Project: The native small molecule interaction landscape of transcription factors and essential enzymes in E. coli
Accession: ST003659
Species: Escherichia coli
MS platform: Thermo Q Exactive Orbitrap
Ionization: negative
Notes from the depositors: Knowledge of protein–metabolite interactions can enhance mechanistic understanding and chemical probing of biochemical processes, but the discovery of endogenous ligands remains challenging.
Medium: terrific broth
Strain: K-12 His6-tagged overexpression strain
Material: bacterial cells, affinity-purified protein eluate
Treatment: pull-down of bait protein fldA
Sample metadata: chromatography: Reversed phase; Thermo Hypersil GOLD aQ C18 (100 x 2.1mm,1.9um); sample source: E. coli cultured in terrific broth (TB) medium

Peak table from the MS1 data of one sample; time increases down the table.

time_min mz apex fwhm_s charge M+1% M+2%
4.60 150.956 1.7e4 23 - - -
4.60 197.902 1.7e4 35 - - -
4.60 307.139 1.7e4 22 - - -
4.60 261.098 1.7e4 24 - - -
4.63 116.938 1.8e4 37 - - -
4.63 356.001 1.4e4 17 - - -
4.63 187.115 1.4e4 14 - - -
4.63 150.063 1.4e4 12 - - -
4.63 233.066 1.3e4 10 - - -
4.67 207.138 7.3e4 18 - - -
4.67 226.108 1.7e4 49 - - -
4.67 245.139 1.4e4 6 - - -
4.67 287.150 1.3e4 6 - - -
4.69 125.899 8.4e4 37 - - -
4.69 219.050 1.4e4 14 - - -
4.69 145.040 1.3e4 13 - - -
4.71 109.028 1.8e4 36 - - -
4.71 210.040 1.7e4 14 - - -
4.71 171.847 1.6e4 9 - - -
4.71 259.155 1.5e4 17 - - -
4.71 207.065 1.3e4 8 - - -
4.73 188.100 1.5e4 27 - - -
4.73 191.070 1.4e4 15 - - -
4.75 182.008 4.0e4 13 - - -
4.75 209.118 2.1e4 242 - - -
4.75 255.160 1.8e4 38 - - -
4.75 204.087 1.7e4 41 - - -
4.75 117.045 1.5e4 29 - - -
4.78 305.124 1.7e4 10 - - -
4.78 290.893 1.4e4 6 - - -
4.82 285.207 2.6e4 14 - - -
4.82 234.932 2.1e4 146 - - -
4.82 167.107 2.0e4 18 - - -
4.82 162.048 2.0e4 119 - - -
4.84 165.003 2.4e4 155 - - -
4.84 186.981 1.6e4 13 - - -
4.84 285.170 1.3e4 10 - - -
4.86 207.102 1.8e4 80 - - -
4.86 133.065 1.7e4 22 - - -
4.86 162.981 1.2e4 9 - - -
4.88 149.079 1.8e4 8 - - -
4.88 281.160 1.6e4 27 - - -
4.90 137.096 1.6e4 18 - - -
4.90 205.035 1.5e4 8 - - -
4.92 233.066 1.7e4 10 - - -
4.92 127.002 1.3e4 6 - - -
4.95 201.149 1.8e4 20 - - -
4.95 239.059 1.6e4 37 - - -
4.97 287.150 1.5e4 28 - - -
4.99 233.190 1.5e4 24 - - -
5.01 302.985 2.5e4 114 - - -
5.01 317.124 1.5e4 20 - - -
5.03 359.171 2.1e4 91 - - -
5.03 154.964 1.7e4 46 - - -
5.05 209.154 1.8e4 27 - - -
5.05 259.155 1.6e4 11 - - -
5.05 311.150 1.5e4 59 - - -
5.05 245.139 1.3e4 5 - - -
5.07 271.191 3.0e4 6 - - -
5.07 118.941 1.6e4 23 - - -
5.09 155.030 4.2e4 9 - - -
5.09 171.847 1.6e4 14 - - -
5.09 150.063 1.5e4 23 - - -
5.12 327.145 1.7e4 83 - - -
5.12 193.050 1.5e4 15 - - -
5.14 371.171 1.5e4 32 - - -
5.16 391.197 2.7e4 100 - - -
5.18 174.954 7.8e4 245 - - -
5.18 155.946 6.3e4 186 - - -
5.18 194.939 4.9e4 287 - - -
5.18 313.931 4.4e4 31 - - -
5.18 195.050 2.9e4 80 - - -
5.18 315.181 2.1e4 76 - - -
5.18 249.097 2.1e4 38 - - -
5.18 341.160 2.0e4 37 - - -
5.18 264.158 2.0e4 5 - - -
5.18 285.170 1.9e4 25 - - -
5.18 253.082 1.9e4 23 - - -
5.18 162.981 1.8e4 15 - - -
5.18 212.092 1.8e4 23 - - -
5.18 137.096 1.7e4 31 - - -
5.18 221.066 1.6e4 29 - - -
5.18 210.040 1.5e4 20 - - -
5.20 230.945 1.8e4 52 - - -
5.20 305.124 1.8e4 22 - - -
5.20 210.931 1.8e4 22 - - -
5.20 263.113 1.6e4 13 - - -
5.20 227.055 1.6e4 11 - - -
5.20 179.019 1.3e4 10 - - -
5.22 176.935 4.0e4 20 - - -
5.22 166.992 2.1e4 5 - - -
5.22 162.018 2.0e4 199 - - -
5.22 193.035 2.0e4 119 - - -
5.22 286.911 1.6e4 8 - - -
5.24 166.983 3.3e4 174 - - -
5.24 172.974 2.3e4 169 - - -
5.24 123.080 2.1e4 266 - - -
5.24 343.176 2.0e4 28 - - -
5.24 257.066 1.4e4 9 - - -
5.26 294.830 5.4e4 10 - - -
